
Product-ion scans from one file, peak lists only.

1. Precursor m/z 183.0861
89.0602:34 105.0701:100 133.0861:42

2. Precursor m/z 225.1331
59.0499:100 100.0761:28 117.0912:46 175.1331:36

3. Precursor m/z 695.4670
117.0911:44 133.0860:100 155.0991:27 175.0966:26 269.2840:22 313.3102:45 353.2171:30 645.4670:28

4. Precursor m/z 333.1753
111.0442:42 113.0596:50 151.0966:40 155.0705:49 177.1124:100 228.1272:41 239.1488:66 283.1753:69

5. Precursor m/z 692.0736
69.0705:100 204.1867:65 226.9518:93 320.8638:70 642.0735:79

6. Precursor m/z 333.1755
71.0862:59 85.1018:50 89.0602:100 117.0912:55 130.0865:42 177.1124:73 213.2216:33 254.2482:24 283.1755:29

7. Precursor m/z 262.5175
65.0392:25 83.0860:79 94.0655:45 105.0700:46 121.0281:30 126.0915:100 136.0759:86 149.0235:89 177.0548:52

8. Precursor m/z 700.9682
111.1170:28 130.0865:37 155.0992:31 177.1123:100 239.1491:25 283.1754:39 327.2017:34 385.3679:42 516.3141:25 650.9682:32

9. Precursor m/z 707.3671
133.0861:100 144.0770:38 210.1164:84 221.1387:33 232.1296:76 265.1649:25 333.1885:29 358.2703:34 419.2257:26 653.4454:43 657.3671:41

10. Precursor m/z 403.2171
117.0911:47 133.0860:100 175.0966:28 243.1516:40 313.3102:43 353.2171:29

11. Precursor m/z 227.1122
89.0601:97 117.0910:31 133.0860:100 141.1638:51 177.1122:77

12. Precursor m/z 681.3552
107.0704:26 111.0442:61 130.0862:36 155.0704:51 157.0859:30 228.1284:30 263.1485:27 283.1755:100 309.1911:28 327.2017:84 371.2279:78 415.2543:72 459.2798:64 631.3552:29

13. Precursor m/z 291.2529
71.0862:50 83.0861:22 85.1017:40 89.0602:100 97.1015:27 111.1170:25 241.2529:29

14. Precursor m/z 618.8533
57.0343:58 87.0446:43 115.0757:51 157.0862:45 159.1384:49 251.1860:51 483.2149:35 568.8533:100

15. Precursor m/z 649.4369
57.0706:54 83.0861:25 89.0602:100 99.1172:26 117.0912:62 130.0865:38 133.0861:83 177.1124:64 221.1387:35 226.2169:46 599.4370:29

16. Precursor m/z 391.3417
133.0860:100 155.0991:25 175.0966:27 199.1254:48 221.1385:68 283.1754:33 327.2015:29 341.3417:43

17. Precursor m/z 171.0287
64.0483:25 111.0444:35 121.0287:100

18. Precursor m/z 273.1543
59.0499:31 73.0291:49 87.0446:23 89.0602:100 100.0761:30 103.0756:26 117.0912:86 149.0236:61 195.1231:30 223.1543:53

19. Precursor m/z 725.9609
130.0863:32 133.0860:100 166.0900:59 188.1031:72 210.1163:82 232.1294:74 276.1556:36 333.1882:32 336.2570:44 358.2701:36 375.1987:31 419.2253:24 667.5353:25 675.9609:26

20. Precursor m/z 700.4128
57.0706:99 71.0862:100 83.0861:48 85.1018:83 91.0759:28 107.0706:30 111.1170:53 127.1483:28 130.0865:100 169.1955:33 239.1494:41 265.1650:39 327.2018:48 535.4565:28

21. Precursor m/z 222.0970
59.0499:100 100.0761:26 117.0912:36 172.0970:23

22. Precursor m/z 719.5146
57.0705:62 69.0706:25 83.0861:32 85.1017:58 89.0602:100 113.1326:26 130.0865:48 133.0861:86 177.1122:68 212.2608:26 283.1750:27 611.4728:32 669.5146:41

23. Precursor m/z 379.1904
95.0496:24 103.0545:33 105.0701:100 133.0861:50 329.1904:23

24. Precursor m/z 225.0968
59.0499:100 100.0761:29 103.0757:30 117.0548:49 175.0968:24

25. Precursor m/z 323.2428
71.0862:81 83.0861:33 85.1018:86 117.0912:87 133.0862:91 173.1177:29 177.1124:77 221.1386:42 229.2166:100 273.2428:82

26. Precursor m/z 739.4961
157.0859:23 169.1951:26 175.0966:60 219.1229:44 239.1491:48 269.2839:49 309.1909:57 313.3101:100 353.2171:62 371.2275:42 551.4510:30 679.4122:31 681.4801:36 689.4961:80

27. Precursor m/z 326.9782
54.1953:68 79.8974:68 131.6714:72 216.4108:100 276.9782:73

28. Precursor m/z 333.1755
131.0705:57 155.0702:65 221.1390:73 283.1755:100

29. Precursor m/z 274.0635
72.9378:51 86.0605:45 100.0761:42 101.0600:100 127.0357:69 155.9750:62 189.1126:54 224.0635:67

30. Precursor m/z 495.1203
91.0578:100 149.0449:28 190.0715:29 239.0952:23 283.0306:47 297.0827:61 445.1203:65
